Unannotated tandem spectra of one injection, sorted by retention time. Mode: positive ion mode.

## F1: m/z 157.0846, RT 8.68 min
strong (>30%): 90.9759 157.0839
medium (5-30%): 133.9723

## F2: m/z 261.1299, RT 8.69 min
strong (>30%): 261.1281
weak (<5%): 169.0832 184.0968

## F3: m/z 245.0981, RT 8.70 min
strong (>30%): 184.8905 245.0992
medium (5-30%): 161.0865 203.1543

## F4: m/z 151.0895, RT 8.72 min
strong (>30%): 151.0867
medium (5-30%): 118.9674 123.0907 133.9738

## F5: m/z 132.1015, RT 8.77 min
strong (>30%): 86.0965 115.9619 132.1001
medium (5-30%): 100.0069 109.0198

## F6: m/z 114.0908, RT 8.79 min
strong (>30%): 114.0909
medium (5-30%): 114.0525 114.1178

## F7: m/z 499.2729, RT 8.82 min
strong (>30%): 499.2747
medium (5-30%): 133.0955 162.9087 184.8904 197.9212 268.8182 284.8085 302.8189 331.0988 338.3679 363.7616 403.8688 462.1646
weak (<5%): 384.7565

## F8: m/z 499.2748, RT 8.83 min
strong (>30%): 284.8182 499.2792
medium (5-30%): 158.9672 220.8635 255.1160 279.1770 285.8214 328.0953 413.9531 470.4183 482.9538 484.6812 493.5666 494.9769

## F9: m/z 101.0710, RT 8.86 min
strong (>30%): 101.0695
weak (<5%): 80.4506

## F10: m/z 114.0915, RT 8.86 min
strong (>30%): 114.0910
weak (<5%): 92.3175

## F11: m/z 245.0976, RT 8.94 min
strong (>30%): 164.0796

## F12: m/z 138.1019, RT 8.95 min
strong (>30%): 80.9474 95.0577

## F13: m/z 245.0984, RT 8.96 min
strong (>30%): 245.0990
medium (5-30%): 139.0710 156.9855 158.9613 206.1385

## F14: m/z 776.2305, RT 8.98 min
strong (>30%): 355.0711 371.1032 372.0978 445.1192
medium (5-30%): 266.9989 281.0516 297.0814 299.0611 356.0674 357.0579 359.0292 373.0900 429.0881 446.1227

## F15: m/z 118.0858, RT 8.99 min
strong (>30%): 117.9745 118.0842
medium (5-30%): 118.1846

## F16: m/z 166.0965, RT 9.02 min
strong (>30%): 124.0868 125.0837 166.0955
medium (5-30%): 135.9757

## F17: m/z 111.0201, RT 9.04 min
strong (>30%): 88.0058 98.0047 100.0138 106.0108

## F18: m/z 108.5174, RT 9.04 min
strong (>30%): 99.5118

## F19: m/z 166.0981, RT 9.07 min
strong (>30%): 166.0947
medium (5-30%): 150.0675

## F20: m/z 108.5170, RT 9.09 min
strong (>30%): 97.0056 99.5131

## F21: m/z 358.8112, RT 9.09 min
strong (>30%): 148.0585 190.9039 208.9120 322.1924 344.2375 357.1105 357.1589 357.1885
medium (5-30%): 277.8964

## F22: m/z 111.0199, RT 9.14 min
strong (>30%): 110.0729 111.0641
medium (5-30%): 110.0989 111.0905

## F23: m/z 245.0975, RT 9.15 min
strong (>30%): 245.1004
medium (5-30%): 107.9674 159.0548 175.9993 179.9765 205.0000 226.1796

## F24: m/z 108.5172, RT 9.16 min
strong (>30%): 107.9678 108.0870

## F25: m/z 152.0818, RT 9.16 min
strong (>30%): 124.0953 125.0686
medium (5-30%): 142.0001

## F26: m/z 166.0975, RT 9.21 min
strong (>30%): 122.0468 124.0875 149.0769

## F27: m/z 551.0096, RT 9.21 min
strong (>30%): 216.9447 300.9466 383.3790 464.6903 537.0071 538.0129
medium (5-30%): 183.0856 274.9954 322.8303 338.2232 345.7713 417.2654 536.2503

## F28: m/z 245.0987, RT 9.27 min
strong (>30%): 245.0987
medium (5-30%): 124.0835 125.0980 161.1023 176.0666 189.1084 189.1291

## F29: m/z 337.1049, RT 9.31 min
strong (>30%): 337.1014
medium (5-30%): 217.1131 296.3242 319.0857 321.1854 335.2004

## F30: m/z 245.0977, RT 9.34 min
strong (>30%): 245.0989
medium (5-30%): 107.9942 124.0883 161.9714 227.0808 229.1073

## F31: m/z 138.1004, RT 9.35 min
strong (>30%): 138.1005
medium (5-30%): 80.9438

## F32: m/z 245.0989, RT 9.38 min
strong (>30%): 124.0874 245.1008
medium (5-30%): 123.9386 163.1017 203.0919 233.0168 243.1283
weak (<5%): 143.8895

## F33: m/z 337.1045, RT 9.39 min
strong (>30%): 337.1056
medium (5-30%): 151.0890 191.9008 293.1443
weak (<5%): 250.2490

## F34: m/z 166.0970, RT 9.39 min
strong (>30%): 166.0969
medium (5-30%): 125.0560

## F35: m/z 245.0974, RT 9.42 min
strong (>30%): 245.0987
medium (5-30%): 90.9754 107.9673 144.9736 174.9954 187.1016 202.1418 204.1211 221.0204 243.1659

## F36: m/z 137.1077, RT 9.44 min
strong (>30%): 120.0445 137.1079

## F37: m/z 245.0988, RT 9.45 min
strong (>30%): 245.1005
medium (5-30%): 107.9620 124.0851 161.1038 185.0843 227.0579
weak (<5%): 80.9488 226.0126 228.0020

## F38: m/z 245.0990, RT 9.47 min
strong (>30%): 245.1015
medium (5-30%): 107.9632

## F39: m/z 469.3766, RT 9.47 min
strong (>30%): 287.1748 469.3784
medium (5-30%): 180.8636 197.1917 216.9227 317.2112
weak (<5%): 276.0237 296.9079 322.0113 328.8493 404.1459 425.0292 432.9341

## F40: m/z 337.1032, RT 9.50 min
strong (>30%): 337.1000
medium (5-30%): 90.9735 125.1352 134.9986 176.9649 201.9441 208.8426 244.8569 268.9622 271.0567 320.2829 335.1677 335.1842
weak (<5%): 241.8494

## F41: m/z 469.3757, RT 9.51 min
strong (>30%): 469.3769
medium (5-30%): 107.9747 234.8919 284.8238 287.1696 320.8654 402.9755 452.7536 466.4413
weak (<5%): 186.8916 206.8934 207.2226 296.9751 364.8221

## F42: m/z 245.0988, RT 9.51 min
strong (>30%): 245.1005
medium (5-30%): 80.9508 93.9538 107.9688 108.0356 124.0854
weak (<5%): 158.9617 176.1200

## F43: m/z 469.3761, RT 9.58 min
strong (>30%): 469.3759
medium (5-30%): 82.9463 136.0687 162.0827 185.2208 268.8126 287.1732 288.1798 318.9830 364.0190 467.3493
weak (<5%): 293.1050

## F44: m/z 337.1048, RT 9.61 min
strong (>30%): 158.9636 271.0649 337.1079
medium (5-30%): 215.1302 240.8548 268.0819 293.8933 335.2166 335.2525

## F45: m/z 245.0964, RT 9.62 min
strong (>30%): 245.0970
medium (5-30%): 90.9775 124.0871 158.9598 160.1101 163.0834 176.0668 186.1003 199.0683

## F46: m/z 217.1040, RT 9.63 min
strong (>30%): 217.1044
weak (<5%): 164.5507

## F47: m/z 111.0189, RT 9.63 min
strong (>30%): 108.9597

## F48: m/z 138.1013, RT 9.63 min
strong (>30%): 137.1058 138.0981
weak (<5%): 138.5514

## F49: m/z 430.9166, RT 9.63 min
strong (>30%): 80.9494 158.9667 226.9489 293.1376 294.9425 305.9306 324.0957 356.3460 385.9419 429.0094 429.2378 429.3140
medium (5-30%): 219.0022 317.3003

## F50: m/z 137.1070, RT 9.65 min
strong (>30%): 80.9456 137.1061

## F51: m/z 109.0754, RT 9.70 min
strong (>30%): 109.0742

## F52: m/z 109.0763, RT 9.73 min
strong (>30%): 109.0745
medium (5-30%): 108.0813 109.2372
weak (<5%): 109.1810

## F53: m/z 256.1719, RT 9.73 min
strong (>30%): 85.0877 189.0170 210.8828 211.9840 239.1425 254.2505
medium (5-30%): 238.2381 239.9612

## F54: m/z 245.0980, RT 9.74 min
strong (>30%): 107.9685 158.9628 179.9840

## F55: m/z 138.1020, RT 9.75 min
strong (>30%): 138.0993
medium (5-30%): 80.9465

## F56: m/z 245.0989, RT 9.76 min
strong (>30%): 245.0977
medium (5-30%): 90.9721 200.0842 205.1132
weak (<5%): 235.7582

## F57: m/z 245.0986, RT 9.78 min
strong (>30%): 245.0993
medium (5-30%): 90.9748 95.0594 107.9656 124.0855 158.9589 186.1393 204.1225 217.1822 220.0766
weak (<5%): 92.0246 226.9442

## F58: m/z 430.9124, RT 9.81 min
strong (>30%): 158.9608 226.9474 227.0835 246.0789 294.9362 415.2602
medium (5-30%): 174.0157 175.0369 252.8764 264.9422 416.4481 429.2817

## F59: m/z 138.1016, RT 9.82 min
strong (>30%): 138.1005
medium (5-30%): 80.9456

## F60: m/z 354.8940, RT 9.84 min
strong (>30%): 80.9480 90.9787 171.0456 185.0779 216.9189 241.2104 288.9645 320.8644 353.0570
medium (5-30%): 147.1680 319.1462

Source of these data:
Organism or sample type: Homo sapiens
Mass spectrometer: maXis
Study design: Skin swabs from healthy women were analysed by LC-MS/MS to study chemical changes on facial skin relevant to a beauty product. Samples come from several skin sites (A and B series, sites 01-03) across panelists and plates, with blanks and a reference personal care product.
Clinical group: healthy
Method: C18 reverse phase, ESI positive, maXis
Material: facial skin swab
Extract: ethanol-water 1:1
Study: Shiseido skin samples
Keywords: skin, beauty products
MassIVE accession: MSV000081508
